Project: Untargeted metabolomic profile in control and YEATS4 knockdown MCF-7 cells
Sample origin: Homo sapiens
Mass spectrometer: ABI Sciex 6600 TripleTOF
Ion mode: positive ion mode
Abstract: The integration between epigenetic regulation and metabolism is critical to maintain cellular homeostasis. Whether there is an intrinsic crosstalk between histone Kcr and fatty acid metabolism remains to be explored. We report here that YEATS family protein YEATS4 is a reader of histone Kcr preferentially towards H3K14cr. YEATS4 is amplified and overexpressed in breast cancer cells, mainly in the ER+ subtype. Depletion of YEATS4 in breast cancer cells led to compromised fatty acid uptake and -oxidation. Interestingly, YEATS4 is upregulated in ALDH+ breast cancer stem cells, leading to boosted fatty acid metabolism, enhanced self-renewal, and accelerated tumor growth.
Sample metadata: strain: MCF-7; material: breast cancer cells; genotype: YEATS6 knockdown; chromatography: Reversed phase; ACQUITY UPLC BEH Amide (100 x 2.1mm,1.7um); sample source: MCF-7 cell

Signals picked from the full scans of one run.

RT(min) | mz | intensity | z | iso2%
8.12 | 717.643 | 1.3e4 | 2 | -
8.12 | 574.519 | 8.6e3 | - | -
8.12 | 956.860 | 8.1e3 | 1 | -
8.12 | 957.194 | 6.9e3 | 1 | -
8.12 | 574.318 | 6.8e3 | - | -
8.12 | 574.917 | 5.4e3 | - | -
8.12 | 957.526 | 4.7e3 | - | -
8.12 | 130.101 | 4.3e3 | - | -
8.12 | 83.012 | 3.0e3 | - | -
8.12 | 878.694 | 2.4e3 | - | -
8.12 | 833.806 | 2.0e3 | - | -
8.13 | 703.378 | 2.7e3 | - | -
8.13 | 349.213 | 2.0e3 | - | -
8.13 | 1054.236 | 1.9e3 | - | -
8.13 | 989.039 | 1.8e3 | - | -
8.14 | 1123.376 | 2.1e3 | - | -
8.15 | 225.216 | 3.4e3 | 1 | -
8.15 | 1057.944 | 1.6e3 | - | -
8.16 | 728.076 | 2.1e3 | - | -
8.16 | 152.075 | 1.5e3 | - | -
8.17 | 706.542 | 4.2e3 | - | -
8.17 | 587.476 | 4.1e3 | - | -
8.17 | 684.888 | 2.8e3 | 3 | -
8.17 | 988.562 | 2.7e3 | - | -
8.17 | 587.764 | 2.3e3 | - | -
8.18 | 706.115 | 8.3e3 | - | -
8.18 | 705.969 | 8.0e3 | - | -
8.18 | 823.630 | 7.9e3 | 3 | -
8.18 | 685.054 | 7.2e3 | 3 | -
8.18 | 706.257 | 7.0e3 | - | -
8.18 | 706.401 | 6.6e3 | - | -
8.18 | 617.853 | 6.3e3 | 2 | -
8.18 | 617.971 | 5.8e3 | - | -
8.18 | 988.154 | 5.2e3 | - | -
8.18 | 618.100 | 5.2e3 | - | -
8.18 | 618.230 | 4.9e3 | - | -
8.18 | 821.862 | 3.7e3 | - | -
8.18 | 822.066 | 3.4e3 | - | -
8.18 | 705.829 | 2.7e3 | - | -
8.18 | 823.298 | 2.5e3 | 1 | -
8.18 | 587.620 | 2.4e3 | - | -
8.18 | 1027.076 | 2.2e3 | 2 | -
8.18 | 987.753 | 2.1e3 | - | -
8.18 | 742.409 | 2.1e3 | - | -
8.19 | 993.951 | 1.5e4 | - | -
8.19 | 710.539 | 1.4e4 | - | -
8.19 | 994.153 | 1.2e4 | - | -
8.19 | 831.791 | 9.8e3 | 3 | -
8.19 | 621.097 | 9.3e3 | 1 | -
8.19 | 831.622 | 9.1e3 | 3 | -
8.19 | 997.950 | 5.4e3 | - | -
8.19 | 823.465 | 5.4e3 | 3 | -
8.19 | 621.847 | 5.2e3 | - | -
8.19 | 988.356 | 4.2e3 | - | -
8.19 | 987.959 | 3.7e3 | - | -
8.19 | 621.973 | 3.5e3 | - | -
8.19 | 685.553 | 3.5e3 | - | -
8.19 | 587.337 | 2.8e3 | - | -
8.19 | 998.550 | 2.7e3 | - | -
8.19 | 822.268 | 2.5e3 | - | -
8.19 | 841.125 | 2.4e3 | - | -
8.19 | 834.618 | 2.3e3 | 1 | -
8.19 | 715.532 | 2.3e3 | - | -
8.19 | 822.469 | 2.0e3 | - | -
8.19 | 1027.333 | 2.0e3 | 2 | -
8.19 | 721.105 | 1.9e3 | - | -
8.19 | 721.248 | 1.8e3 | - | -
8.19 | 821.660 | 1.7e3 | - | -
8.19 | 835.459 | 1.6e3 | - | -
8.19 | 697.535 | 1.6e3 | - | -
8.19 | 844.791 | 1.5e3 | - | -
8.19 | 857.452 | 1.4e3 | 3 | -
8.19 | 626.213 | 1.4e3 | - | -
8.21 | 993.151 | 9.3e3 | - | -
8.21 | 883.524 | 7.1e3 | - | -
8.21 | 736.266 | 6.9e3 | - | -
8.21 | 883.123 | 6.8e3 | 1 | -
8.21 | 998.147 | 5.8e3 | - | -
8.21 | 883.725 | 5.4e3 | - | -
8.21 | 887.919 | 5.3e3 | - | -
8.21 | 736.102 | 5.2e3 | 3 | -
8.21 | 1103.647 | 4.2e3 | 2 | -
8.21 | 998.345 | 4.1e3 | - | -
8.21 | 997.747 | 3.9e3 | 1 | -
8.21 | 1109.398 | 3.0e3 | - | -
8.21 | 829.127 | 3.0e3 | - | -
8.21 | 888.120 | 2.9e3 | - | -
8.21 | 715.389 | 2.2e3 | - | -
8.21 | 739.766 | 2.0e3 | 3 | -
8.21 | 1013.351 | 1.9e3 | 1 | -
8.21 | 631.089 | 1.8e3 | - | -
8.21 | 997.540 | 1.8e3 | - | -
8.21 | 1001.340 | 1.7e3 | 1 | -
8.21 | 712.399 | 1.7e3 | 1 | -
8.21 | 71.953 | 1.6e3 | - | -
8.21 | 1000.942 | 1.5e3 | 1 | -
8.21 | 715.240 | 1.5e3 | - | -
8.21 | 844.285 | 1.4e3 | 3 | -
8.22 | 883.321 | 8.2e3 | - | -
8.22 | 1103.898 | 6.7e3 | - | -
8.22 | 1054.389 | 5.7e3 | 1 | -
8.22 | 258.120 | 5.4e3 | - | -
8.22 | 887.516 | 4.7e3 | 1 | -
8.22 | 887.715 | 4.2e3 | - | -
8.22 | 1104.406 | 3.5e3 | - | -
8.22 | 882.921 | 3.4e3 | 1 | -
8.22 | 736.601 | 3.0e3 | - | -
8.22 | 735.937 | 2.4e3 | - | -
8.22 | 330.086 | 2.3e3 | - | -
8.22 | 1049.432 | 2.2e3 | - | -
8.22 | 887.321 | 2.2e3 | 1 | -
8.22 | 1013.149 | 2.0e3 | - | -
8.22 | 631.374 | 1.9e3 | - | -
8.22 | 1109.901 | 1.7e3 | - | -
8.22 | 1103.395 | 1.7e3 | - | -
8.22 | 830.961 | 1.5e3 | - | -
8.23 | 268.114 | 1.1e4 | - | -
8.23 | 189.141 | 5.6e3 | - | -
8.23 | 1032.410 | 3.0e3 | 1 | -
8.23 | 739.937 | 2.7e3 | 3 | -
8.23 | 1109.147 | 2.1e3 | - | -
8.23 | 834.284 | 2.1e3 | 2 | -
8.23 | 712.253 | 1.8e3 | - | -
8.23 | 713.108 | 1.5e3 | - | -
8.23 | 1001.135 | 1.4e3 | - | -
8.24 | 358.199 | 8.7e3 | 1 | -
8.24 | 830.630 | 2.6e3 | - | -
8.24 | 279.697 | 1.7e3 | - | -
8.25 | 129.106 | 2.1e3 | - | -
8.30 | 70.067 | 4.4e3 | - | -
8.31 | 1170.469 | 6.5e3 | 1 | -
8.31 | 1175.424 | 4.2e3 | 1 | -
8.31 | 570.828 | 1.8e3 | - | -
8.32 | 146.987 | 1.6e3 | - | -
8.34 | 116.074 | 6.4e3 | - | -
8.34 | 128.074 | 3.1e3 | - | -
8.35 | 400.164 | 5.8e3 | - | -
8.35 | 158.098 | 5.2e3 | - | -
8.35 | 364.217 | 3.8e3 | 2 | -
8.35 | 886.374 | 1.9e3 | 2 | -
8.39 | 307.096 | 3.9e3 | - | -
8.39 | 521.340 | 3.3e3 | - | -
8.41 | 425.060 | 1.5e3 | - | -
8.41 | 171.101 | 1.4e3 | - | -
8.42 | 614.187 | 1.8e3 | 1 | -
8.42 | 487.233 | 1.8e3 | 1 | -
8.43 | 347.895 | 1.9e3 | 3 | -
8.43 | 250.103 | 3.6e3 | 1 | -
8.43 | 671.027 | 3.1e3 | 3 | -
8.43 | 521.842 | 2.3e3 | 2 | -
8.43 | 298.108 | 2.0e3 | - | -
8.44 | 385.732 | 1.4e3 | 2 | -
8.45 | 385.736 | 1.5e3 | 2 | -
8.47 | 373.260 | 2.7e3 | 1 | -
8.48 | 403.217 | 2.0e3 | 1 | -
8.48 | 401.159 | 1.7e3 | - | -
8.49 | 273.665 | 1.6e3 | 2 | -
8.50 | 260.207 | 1.0e4 | 1 | -
8.52 | 72.083 | 4.9e3 | 1 | -
8.52 | 952.338 | 2.3e3 | 3 | -
8.52 | 781.826 | 2.0e3 | - | -
8.52 | 780.008 | 1.4e3 | - | -
8.53 | 659.780 | 3.6e3 | - | -
8.53 | 952.452 | 3.3e3 | 3 | -
8.53 | 952.563 | 3.3e3 | - | -
8.53 | 1071.634 | 3.2e3 | - | -
8.53 | 1071.384 | 2.7e3 | 2 | -
8.53 | 955.118 | 2.5e3 | - | -
8.53 | 716.588 | 2.4e3 | - | -
8.53 | 859.706 | 2.4e3 | - | -
8.53 | 779.918 | 2.3e3 | - | -
8.53 | 716.758 | 2.2e3 | - | -
8.53 | 1074.257 | 2.0e3 | - | -
8.53 | 661.621 | 1.5e3 | - | -
8.53 | 661.468 | 1.5e3 | - | -
8.55 | 714.674 | 6.8e3 | - | -
8.55 | 714.841 | 5.1e3 | - | -
8.55 | 1071.509 | 3.2e3 | - | -
8.55 | 715.008 | 3.1e3 | - | -
8.55 | 857.711 | 2.6e3 | - | -
8.55 | 952.899 | 2.4e3 | - | -
8.55 | 954.893 | 2.3e3 | 3 | -
8.55 | 659.929 | 2.2e3 | - | -
8.55 | 955.008 | 2.1e3 | - | -
8.55 | 781.645 | 2.1e3 | - | -
8.55 | 1074.383 | 2.0e3 | - | -
8.55 | 1071.260 | 1.9e3 | 2 | -
8.55 | 1074.136 | 1.7e3 | 2 | -
8.55 | 857.811 | 1.7e3 | - | -
8.55 | 660.083 | 1.4e3 | - | -
8.55 | 955.342 | 1.4e3 | - | -
8.56 | 179.135 | 4.7e3 | 2 | -
8.60 | 230.194 | 1.5e3 | 1 | -
8.61 | 485.329 | 6.7e3 | 1 | 4
8.63 | 343.247 | 2.9e3 | 1 | -
8.65 | 298.200 | 1.2e4 | 1 | -
8.67 | 124.090 | 1.1e4 | - | -
8.67 | 98.074 | 1.4e3 | - | -
8.68 | 170.098 | 1.5e4 | - | -
8.79 | 409.227 | 2.0e3 | 1 | -
